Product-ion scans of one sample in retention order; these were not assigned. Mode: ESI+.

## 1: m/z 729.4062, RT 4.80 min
mz = { 133.0858, 177.1123, 481.2513, 569.3074, 613.3402, 726.4019, 726.8899, 729.4046 };
h = { 15, 5, 7, 7, 6, 9, 9, 100 };

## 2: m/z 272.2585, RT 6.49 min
mz = { 104.0699, 272.2577 };
h = { 19, 100 };

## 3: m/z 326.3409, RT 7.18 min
mz = { 226.2166, 268.2672, 326.3411 };
h = { 14, 6, 100 };

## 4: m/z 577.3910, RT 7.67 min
mz = { 577.3917 };
h = { 100 };

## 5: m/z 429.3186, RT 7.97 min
mz = { 322.3069, 323.3126, 324.3149, 429.3184 };
h = { 7, 27, 7, 100 };

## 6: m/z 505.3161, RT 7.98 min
mz = { 133.0841, 239.1463, 407.3339, 429.3180, 503.3574, 505.3163 };
h = { 12, 6, 17, 100, 14, 21 };

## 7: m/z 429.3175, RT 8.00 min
mz = { 322.3100, 323.3144, 324.3179, 429.3162 };
h = { 5, 18, 9, 100 };

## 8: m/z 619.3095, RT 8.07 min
mz = { 499.3577, 500.3620, 619.3099 };
h = { 7, 4, 100 };

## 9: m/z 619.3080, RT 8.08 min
mz = { 499.3583, 500.3631, 539.3452, 540.3653, 619.3079 };
h = { 12, 3, 3, 3, 100 };

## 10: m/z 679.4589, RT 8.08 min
mz = { 679.4588 };
h = { 100 };

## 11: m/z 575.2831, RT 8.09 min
mz = { 149.0247, 455.3377, 456.3359, 575.2828 };
h = { 4, 7, 8, 100 };

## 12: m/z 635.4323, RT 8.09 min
mz = { 177.1134, 339.1606, 553.3040, 635.4349 };
h = { 3, 2, 2, 100 };

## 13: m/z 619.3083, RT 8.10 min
mz = { 239.0848, 455.3344, 499.3580, 500.3593, 501.3537, 539.3463, 540.3428, 619.3080 };
h = { 1, 1, 10, 3, 1, 2, 1, 100 };

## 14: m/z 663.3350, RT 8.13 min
mz = { 543.3846, 544.3832, 561.4036, 563.4018, 661.3984, 663.3354 };
h = { 4, 2, 1, 1, 2, 100 };

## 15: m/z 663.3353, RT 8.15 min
mz = { 309.2722, 310.2812, 543.3936, 663.3358 };
h = { 3, 2, 3, 100 };

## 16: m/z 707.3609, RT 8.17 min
mz = { 309.2795, 587.4154, 588.4252, 605.4268, 606.4263, 607.4277, 608.4334, 707.3626 };
h = { 4, 4, 3, 2, 2, 4, 4, 100 };

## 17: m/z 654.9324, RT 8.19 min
mz = { 133.0864, 144.0758, 166.0869, 177.1107, 188.1013, 227.1988, 232.1271, 309.2787, 310.2846, 311.2841, 437.2432, 507.2756, 561.3939 };
h = { 10, 8, 8, 19, 6, 31, 5, 100, 41, 6, 8, 5, 10 };

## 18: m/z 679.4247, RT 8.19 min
mz = { 133.0896, 309.2773, 310.2829, 507.2844, 600.4737, 676.4484, 679.4244 };
h = { 8, 23, 14, 6, 7, 8, 100 };

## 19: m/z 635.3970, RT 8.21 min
mz = { 144.0751, 177.1115, 309.2770, 310.2820, 311.2780, 393.2148, 437.2381, 635.3973 };
h = { 4, 3, 45, 14, 6, 6, 4, 100 };

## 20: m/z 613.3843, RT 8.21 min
mz = { 93.0706, 133.0847, 166.0880, 177.1112, 188.1009, 227.2003, 228.2002, 287.1562, 309.2787, 310.2788, 393.2159, 610.3707, 613.3828 };
h = { 3, 3, 2, 5, 3, 65, 11, 2, 41, 13, 3, 3, 100 };

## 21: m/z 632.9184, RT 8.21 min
mz = { 133.0860, 144.0760, 177.1060, 232.1319, 265.2537, 309.2772, 310.2814, 437.2344, 463.2460, 613.3444 };
h = { 7, 14, 9, 9, 8, 100, 44, 11, 8, 7 };

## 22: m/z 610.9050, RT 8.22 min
mz = { 109.1015, 133.0855, 135.1135, 144.0777, 166.0902, 177.1123, 227.1042, 227.2000, 247.2406, 309.2773, 310.2826, 311.2859, 437.2364, 569.2995 };
h = { 6, 13, 5, 11, 11, 9, 5, 100, 6, 88, 27, 7, 7, 6 };

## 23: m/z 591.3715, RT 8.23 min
mz = { 109.0994, 121.0988, 133.0844, 135.1176, 144.0795, 177.1118, 309.2775, 310.2795, 311.2863, 481.2547, 525.2783, 588.8687, 589.3695, 591.3698 };
h = { 4, 4, 4, 3, 3, 5, 49, 15, 3, 4, 4, 3, 4, 100 };

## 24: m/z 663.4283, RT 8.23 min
mz = { 227.1982, 663.4277 };
h = { 5, 100 };

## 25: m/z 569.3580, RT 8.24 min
mz = { 133.0857, 144.0782, 177.1099, 227.2002, 228.2030, 309.2768, 310.2821, 437.2253, 569.3573 };
h = { 6, 3, 5, 100, 19, 26, 7, 3, 65 };

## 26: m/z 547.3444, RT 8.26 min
mz = { 133.0816, 309.2763, 310.2816, 547.3438 };
h = { 6, 29, 14, 100 };

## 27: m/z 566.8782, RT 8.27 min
mz = { 133.0875, 144.0760, 177.1104, 227.1989, 265.2547, 309.2764, 310.2841 };
h = { 5, 8, 5, 100, 5, 25, 7 };

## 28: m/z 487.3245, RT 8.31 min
mz = { 287.1423, 310.3106, 354.3410, 485.7945, 487.3237 };
h = { 4, 19, 5, 6, 100 };

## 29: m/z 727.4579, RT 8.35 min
mz = { 727.4572 };
h = { 100 };

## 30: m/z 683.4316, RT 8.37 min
mz = { 133.0868, 683.4314 };
h = { 3, 100 };

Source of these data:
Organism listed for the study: Homo sapiens
Instrument: maXis
Material: child mattress dust
Health: asthma
Title: Mattress Dust
Keywords: asthma
